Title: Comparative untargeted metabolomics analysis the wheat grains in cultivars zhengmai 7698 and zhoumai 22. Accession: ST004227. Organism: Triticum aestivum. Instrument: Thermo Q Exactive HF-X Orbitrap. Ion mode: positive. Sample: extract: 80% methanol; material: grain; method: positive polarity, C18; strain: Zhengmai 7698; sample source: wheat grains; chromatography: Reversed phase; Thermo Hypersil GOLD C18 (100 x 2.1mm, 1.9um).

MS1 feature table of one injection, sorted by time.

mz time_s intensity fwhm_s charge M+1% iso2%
309.2035 479 8.5e7 5 1 19 1
242.2842 480 4.9e7 4 1 17 -
293.2086 480 4.6e7 5 1 18 -
297.2035 481 6.0e7 4 1 15 -
597.4122 484 1.3e8 22 1 39 8
149.0121 486 1.3e8 30 - - -
405.2610 487 2.8e7 4 1 24 -
248.1984 488 5.1e7 6 1 16 -
226.2165 488 2.8e7 6 1 16 -
295.2242 490 8.0e7 4 1 18 2
320.2556 493 2.8e8 6 1 20 2
395.2767 493 4.6e7 5 1 23 -
699.3559 493 4.6e7 5 1 37 10
377.3411 497 8.9e7 18 1 27 4
298.2141 497 4.7e7 8 1 21 2
346.2715 498 2.8e7 6 1 20 -
321.2396 500 2.8e8 5 1 20 2
319.2242 500 9.6e7 9 1 20 3
343.2218 500 5.9e7 4 1 20 2
348.2872 501 4.0e7 11 1 21 -
149.0120 503 1.2e8 16 - - -
485.1121 508 1.0e8 4 1 41 25
358.3676 509 5.7e7 4 1 22 4
701.3712 512 2.5e8 5 1 38 10
274.2138 512 2.5e8 11 1 17 2
537.3030 512 8.4e7 5 1 30 6
252.2321 512 6.5e7 10 1 18 1
314.3414 516 4.6e7 4 1 23 -
149.0120 517 1.1e8 14 - - -
490.2901 519 3.4e7 6 1 25 4
270.3153 520 1.2e8 5 1 19 2
540.3055 520 2.1e8 5 1 28 5
518.3238 520 1.5e8 5 1 29 5
701.3707 522 8.6e8 5 1 37 9
359.1717 522 5.3e7 5 2 37 -
228.2320 523 7.5e8 5 1 16 1
250.2138 523 5.1e8 5 1 16 1
286.3102 525 4.3e7 5 1 20 -
262.2140 526 6.1e7 5 1 16 -
240.2321 526 3.7e7 5 1 19 -
337.2734 526 3.0e7 10 1 23 -
500.2743 527 7.0e7 5 1 26 4
627.3345 527 4.5e7 6 1 34 9
478.2926 527 4.0e7 5 1 25 5
375.2503 529 2.8e7 5 1 22 -
321.2398 530 3.8e7 5 1 20 -
937.5848 530 4.6e7 25 - - -
539.3184 531 2.9e8 5 1 30 6
116.9861 531 5.7e7 5 - - -
447.2866 532 3.2e7 4 1 35 -
300.2294 533 7.1e8 9 1 20 2
278.2476 533 1.6e8 8 1 20 2
149.0120 533 9.8e7 22 - - -
261.2212 533 4.2e7 8 1 20 -
226.9515 533 3.1e7 98 1 5 -
325.2345 537 5.6e8 5 1 18 2
276.2295 537 1.9e9 9 1 18 2
254.2475 537 1.1e9 9 1 18 2
338.2000 537 7.1e7 6 1 19 -
237.2213 537 4.8e7 9 1 17 -
529.4701 537 3.5e7 4 1 33 -
219.2107 537 3.0e7 8 1 18 -
375.2503 538 1.2e8 5 1 23 4
277.2144 538 3.3e7 5 1 15 -
542.3212 539 5.1e8 5 1 28 5
500.2742 539 4.0e8 5 1 25 4
520.3394 539 3.9e8 5 1 29 5
478.2924 539 3.0e8 4 1 25 4
522.2565 539 8.2e7 9 1 29 4
610.3088 539 3.5e7 5 1 31 6
457.2322 539 3.1e7 5 1 25 -
279.6469 539 2.8e7 6 2 32 -
806.5644 540 2.7e8 39 1 43 12
629.4019 540 4.0e7 5 1 37 10
337.2733 541 4.1e7 7 - - -
544.2641 541 2.7e7 5 1 28 7
278.1455 541 2.7e7 5 2 28 -
539.3183 542 9.9e8 5 1 30 6
116.9864 542 4.0e7 6 - - -
263.2368 542 3.3e7 5 1 19 -
677.3711 543 1.4e8 5 1 35 8
873.5413 548 4.5e7 16 1 80 -
116.9860 548 5.0e7 9 1 2 -
410.7614 548 4.3e7 16 2 47 -
504.3055 548 3.9e7 5 1 29 -
482.3236 548 2.9e7 5 1 23 -
872.5378 550 9.3e7 15 - - -
804.5503 550 8.0e8 21 1 49 -
346.2713 551 2.2e8 5 1 22 3
324.2895 551 7.5e7 5 1 22 -
264.2297 551 7.3e7 4 1 17 -
242.2477 551 1.6e8 5 1 14 -
483.2478 552 1.9e8 5 1 24 5
610.3086 552 1.5e8 7 1 31 7
279.6468 552 1.1e8 6 2 27 -
1323.8832 552 4.5e7 4 1 84 59
542.3207 553 2.7e9 6 1 30 6
1061.6532 553 9.6e7 3 1 58 17
604.2917 553 4.3e7 7 1 32 -
520.3390 553 2.3e9 6 1 29 5
